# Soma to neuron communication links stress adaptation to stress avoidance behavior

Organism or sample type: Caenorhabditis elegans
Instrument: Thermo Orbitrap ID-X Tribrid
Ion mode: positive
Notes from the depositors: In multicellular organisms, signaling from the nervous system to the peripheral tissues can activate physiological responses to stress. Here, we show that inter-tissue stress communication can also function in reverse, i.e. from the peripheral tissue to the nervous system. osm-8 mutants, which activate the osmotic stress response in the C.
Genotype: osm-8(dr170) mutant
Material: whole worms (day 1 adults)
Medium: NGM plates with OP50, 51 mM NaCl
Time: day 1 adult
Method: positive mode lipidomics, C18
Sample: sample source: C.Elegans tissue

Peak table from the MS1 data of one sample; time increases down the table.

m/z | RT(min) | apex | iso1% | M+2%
340.2845 | 1.87 | 1.9e5 | - | -
484.3841 | 1.87 | 1.8e5 | - | -
450.3059 | 1.87 | 1.5e5 | - | -
528.4105 | 1.87 | 1.3e5 | - | -
300.2532 | 1.87 | 1.1e5 | - | -
377.3047 | 1.87 | 1.0e5 | - | -
409.2191 | 1.87 | 1.0e5 | - | -
672.3868 | 1.87 | 9.5e4 | - | -
271.2267 | 1.87 | 9.1e4 | - | -
640.3607 | 1.89 | 5.4e5 | 36 | -
440.3581 | 1.89 | 2.2e5 | - | -
342.3002 | 1.89 | 1.9e5 | - | -
441.2093 | 1.89 | 1.4e5 | - | -
374.3263 | 1.92 | 5.2e5 | - | -
1121.7208 | 1.92 | 3.0e5 | 65 | -
355.2842 | 1.92 | 2.1e5 | - | -
374.5784 | 1.92 | 1.1e5 | - | -
735.4039 | 1.94 | 4.6e5 | 30 | -
357.2146 | 1.94 | 4.2e5 | 47 | -
396.3318 | 1.94 | 2.2e5 | - | -
268.2634 | 1.94 | 1.9e5 | - | -
286.2740 | 1.94 | 1.7e5 | - | -
274.2165 | 1.94 | 1.1e5 | - | -
313.1434 | 1.97 | 2.0e5 | - | -
430.9605 | 1.97 | 1.5e5 | 81 | -
654.3765 | 1.97 | 1.4e5 | - | -
742.4763 | 1.97 | 1.3e5 | - | -
354.2771 | 1.97 | 1.1e5 | - | -
411.3103 | 1.97 | 1.0e5 | - | -
567.3638 | 1.99 | 8.3e5 | 34 | -
645.9372 | 1.99 | 3.1e5 | 71 | -
476.2766 | 1.99 | 2.8e5 | 41 | -
352.3056 | 1.99 | 1.7e5 | - | -
464.2766 | 1.99 | 1.4e5 | - | -
373.2615 | 1.99 | 1.3e5 | - | -
345.1518 | 1.99 | 1.1e5 | - | -
336.3108 | 1.99 | 1.1e5 | - | -
353.3048 | 1.99 | 9.8e4 | - | -
540.3048 | 1.99 | 9.4e4 | - | -
269.2474 | 2.02 | 4.4e5 | 21 | -
468.3082 | 2.02 | 3.8e5 | 28 | -
328.2036 | 2.02 | 3.1e5 | - | -
286.1566 | 2.02 | 2.4e5 | - | -
424.3633 | 2.02 | 1.1e5 | - | -
736.4188 | 2.02 | 9.1e4 | - | -
291.2529 | 2.04 | 4.9e5 | 20 | -
334.1779 | 2.04 | 4.1e5 | - | -
506.3230 | 2.04 | 2.9e5 | 31 | -
335.2792 | 2.04 | 2.0e5 | - | -
336.1749 | 2.04 | 1.6e5 | - | -
308.2795 | 2.04 | 1.5e5 | - | -
279.1472 | 2.04 | 1.3e5 | - | -
359.2064 | 2.04 | 1.3e5 | - | -
349.2405 | 2.09 | 6.5e5 | 17 | -
281.1648 | 2.09 | 3.1e5 | - | -
616.3602 | 2.09 | 1.9e5 | 36 | -
698.4026 | 2.09 | 1.5e5 | 57 | -
301.1289 | 2.09 | 1.4e5 | - | -
666.3767 | 2.12 | 2.8e5 | 38 | -
682.3713 | 2.12 | 1.2e5 | - | -
371.2223 | 2.12 | 1.1e5 | - | -
605.8919 | 2.12 | 1.0e5 | - | -
398.3627 | 2.12 | 1.0e5 | - | -
279.1670 | 2.14 | 2.6e5 | - | -
301.1506 | 2.14 | 1.9e5 | - | -
426.2615 | 2.14 | 1.7e5 | - | -
366.2636 | 2.14 | 1.7e5 | - | -
326.2689 | 2.14 | 1.4e5 | - | -
798.3903 | 2.14 | 1.4e5 | - | -
292.2244 | 2.14 | 1.4e5 | - | -
303.1930 | 2.14 | 1.1e5 | - | -
648.3864 | 2.14 | 9.5e4 | - | -
452.2770 | 2.17 | 5.1e5 | - | -
395.0997 | 2.17 | 4.1e5 | - | -
377.1269 | 2.17 | 2.2e5 | - | -
397.0951 | 2.17 | 2.0e5 | - | -
301.1295 | 2.17 | 1.5e5 | - | -
294.2426 | 2.17 | 1.4e5 | - | -
586.4524 | 2.17 | 1.3e5 | - | -
279.1720 | 2.17 | 9.8e4 | - | -
630.4784 | 2.17 | 9.3e4 | - | -
399.2503 | 2.20 | 8.2e5 | 19 | -
332.3311 | 2.20 | 3.0e5 | 30 | -
338.2326 | 2.20 | 1.6e5 | - | -
369.1884 | 2.20 | 1.3e5 | - | -
486.3555 | 2.20 | 8.9e4 | - | -
265.1437 | 2.22 | 1.0e5 | - | -
258.2427 | 2.25 | 3.8e5 | - | -
542.4261 | 2.25 | 2.1e5 | - | -
566.3178 | 2.25 | 1.1e5 | - | -
273.1847 | 2.25 | 1.0e5 | - | -
295.2630 | 2.27 | 3.5e5 | - | -
692.3915 | 2.27 | 2.1e5 | 41 | -
460.2692 | 2.27 | 2.0e5 | - | -
812.4210 | 2.27 | 1.8e5 | - | -
634.3696 | 2.27 | 1.2e5 | - | -
740.4724 | 2.27 | 1.1e5 | - | -
643.3800 | 2.27 | 1.0e5 | - | -
277.1797 | 2.27 | 9.7e4 | - | -
588.3379 | 2.27 | 9.4e4 | - | -
